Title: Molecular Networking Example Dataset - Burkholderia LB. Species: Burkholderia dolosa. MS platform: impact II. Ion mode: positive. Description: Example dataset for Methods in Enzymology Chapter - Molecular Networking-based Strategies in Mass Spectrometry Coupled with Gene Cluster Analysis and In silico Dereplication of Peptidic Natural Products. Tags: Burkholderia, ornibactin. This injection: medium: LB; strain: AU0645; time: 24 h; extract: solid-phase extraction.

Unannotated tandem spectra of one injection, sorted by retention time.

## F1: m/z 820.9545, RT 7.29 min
<pre>
70.0645 | 10.9
200.1398 | 36.3
211.1456 | 4.1
228.1350 | 14.9
230.1138 | 12.4
245.1143 | 5.1
263.1400 | 22.3
360.1924 | 100.0
365.2183 | 6.9
457.2099 | 7.2
707.3902 | 39.1
</pre>

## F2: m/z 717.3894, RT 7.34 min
<pre>
70.0648 | 17.7
169.1331 | 16.7
211.1451 | 4.7
229.1555 | 21.3
245.1137 | 100.0
310.1413 | 12.0
409.2097 | 26.3
508.2763 | 20.6
607.3433 | 26.8
</pre>

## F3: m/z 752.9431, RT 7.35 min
<pre>
70.0645 | 4.4
263.1395 | 24.2
360.1917 | 100.0
752.9402 | 15.4
</pre>

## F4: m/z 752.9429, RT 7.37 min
<pre>
70.0646 | 5.1
263.1397 | 27.9
360.1925 | 100.0
</pre>

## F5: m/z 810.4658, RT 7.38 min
<pre>
263.1396 | 19.7
360.1919 | 100.0
</pre>

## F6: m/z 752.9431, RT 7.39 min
<pre>
70.0645 | 5.5
263.1393 | 28.1
360.1922 | 100.0
752.9420 | 13.3
</pre>

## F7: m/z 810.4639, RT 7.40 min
<pre>
200.1400 | 4.0
263.1394 | 21.4
360.1923 | 100.0
810.4633 | 20.1
</pre>

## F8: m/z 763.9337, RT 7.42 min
<pre>
70.0643 | 13.5
183.1493 | 17.7
211.1448 | 12.9
263.1391 | 15.7
308.1962 | 3.6
360.1925 | 43.7
707.3898 | 15.7
763.9318 | 100.0
</pre>

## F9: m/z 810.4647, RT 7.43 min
<pre>
263.1396 | 20.0
360.1921 | 100.0
810.4611 | 18.2
</pre>

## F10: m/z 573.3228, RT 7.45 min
<pre>
70.0646 | 34.5
110.0714 | 18.8
171.0770 | 16.3
219.0800 | 15.7
229.1548 | 100.0
247.0753 | 10.2
279.1449 | 5.9
348.2026 | 8.9
450.2882 | 10.5
573.3241 | 44.5
</pre>

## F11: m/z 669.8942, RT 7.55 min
<pre>
70.0644 | 65.8
183.1495 | 36.0
201.1234 | 33.3
227.1031 | 8.1
229.1548 | 100.0
230.1576 | 12.2
310.2126 | 5.9
344.1815 | 18.8
555.8360 | 14.6
669.8914 | 86.3
</pre>

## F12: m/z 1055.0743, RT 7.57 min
<pre>
200.1406 | 7.7
245.1137 | 27.2
325.1871 | 4.1
355.1602 | 2.0
373.1722 | 3.5
818.9554 | 3.5
827.4305 | 3.8
849.4118 | 2.3
941.5109 | 27.9
1044.0842 | 5.2
1055.0742 | 100.0
</pre>

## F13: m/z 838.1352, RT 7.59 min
<pre>
70.0645 | 12.0
101.0707 | 4.3
148.0607 | 4.2
226.1181 | 5.2
245.1140 | 100.0
342.1816 | 7.4
583.3268 | 12.2
653.3621 | 12.0
</pre>

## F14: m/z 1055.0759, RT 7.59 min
<pre>
200.1407 | 7.5
245.1142 | 29.5
308.1972 | 3.9
373.1733 | 3.2
583.3222 | 3.3
818.9556 | 3.7
827.4332 | 3.5
849.4188 | 1.9
941.5109 | 27.1
1044.0848 | 4.1
1055.0734 | 100.0
</pre>

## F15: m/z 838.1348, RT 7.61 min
<pre>
70.0647 | 7.2
226.1199 | 4.4
245.1138 | 100.0
342.1822 | 7.8
453.2458 | 7.9
583.3246 | 11.5
653.3620 | 8.3
838.1346 | 52.5
</pre>

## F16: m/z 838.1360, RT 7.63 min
<pre>
70.0644 | 7.8
226.1187 | 5.4
245.1138 | 100.0
340.1621 | 7.0
455.2657 | 5.5
583.3248 | 10.9
653.3600 | 10.9
827.4268 | 4.3
838.1326 | 52.3
</pre>

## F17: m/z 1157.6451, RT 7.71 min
<pre>
227.1026 | 8.3
344.1824 | 73.3
356.1924 | 5.1
583.3246 | 9.4
926.4954 | 16.4
1157.6461 | 100.0
</pre>

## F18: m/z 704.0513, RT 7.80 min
<pre>
70.0644 | 30.9
183.1494 | 30.3
229.1557 | 17.6
699.0551 | 5.2
704.0486 | 100.0
</pre>

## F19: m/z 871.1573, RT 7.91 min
<pre>
70.0648 | 5.8
101.0708 | 4.4
199.1087 | 9.8
227.1036 | 25.0
229.1192 | 4.0
247.1282 | 6.9
340.1636 | 8.1
344.1819 | 90.6
453.2476 | 12.3
455.2658 | 7.5
583.3246 | 17.6
653.3611 | 15.8
871.1553 | 100.0
</pre>

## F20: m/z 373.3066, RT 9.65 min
<pre>
125.0700 | 15.3
209.1283 | 89.9
218.1286 | 33.7
292.2020 | 100.0
</pre>

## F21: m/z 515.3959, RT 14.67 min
<pre>
85.1008 | 4.6
112.0277 | 34.6
231.1437 | 39.0
295.1953 | 19.5
313.2063 | 13.2
350.2578 | 100.0
387.2413 | 17.5
515.3942 | 35.3
</pre>

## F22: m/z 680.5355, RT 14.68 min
<pre>
231.1431 | 8.2
350.2577 | 43.6
353.2659 | 100.0
515.3947 | 20.8
</pre>

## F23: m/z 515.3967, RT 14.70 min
<pre>
95.0853 | 6.4
112.0279 | 34.4
131.0014 | 15.2
231.1434 | 47.6
295.1948 | 24.5
313.2057 | 16.3
350.2582 | 100.0
387.2421 | 20.3
515.3963 | 39.1
</pre>

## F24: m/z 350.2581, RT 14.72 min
<pre>
81.0690 | 9.6
112.0280 | 29.1
131.0017 | 86.2
295.1945 | 53.1
313.2062 | 31.4
331.2174 | 20.0
350.2584 | 100.0
</pre>

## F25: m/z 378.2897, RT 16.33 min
<pre>
71.0852 | 9.9
131.0016 | 81.8
323.2248 | 49.4
341.2370 | 42.2
378.2892 | 100.0
</pre>

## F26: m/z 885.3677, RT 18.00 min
<pre>
91.0540 | 17.5
119.0857 | 100.0
377.0546 | 8.5
495.1363 | 4.6
649.2092 | 5.1
689.2424 | 5.7
767.2885 | 4.8
885.3671 | 61.5
</pre>

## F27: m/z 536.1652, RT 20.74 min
<pre>
73.0461 | 26.0
147.0656 | 48.4
149.0449 | 32.1
207.0330 | 7.7
221.0845 | 14.0
223.0644 | 6.2
225.0438 | 6.8
265.0209 | 5.9
281.0515 | 100.0
299.0623 | 50.1
326.9666 | 14.4
341.0183 | 6.6
344.9780 | 9.1
359.0287 | 4.7
415.0367 | 9.0
503.1081 | 24.9
519.1390 | 16.4
536.1648 | 14.2
</pre>
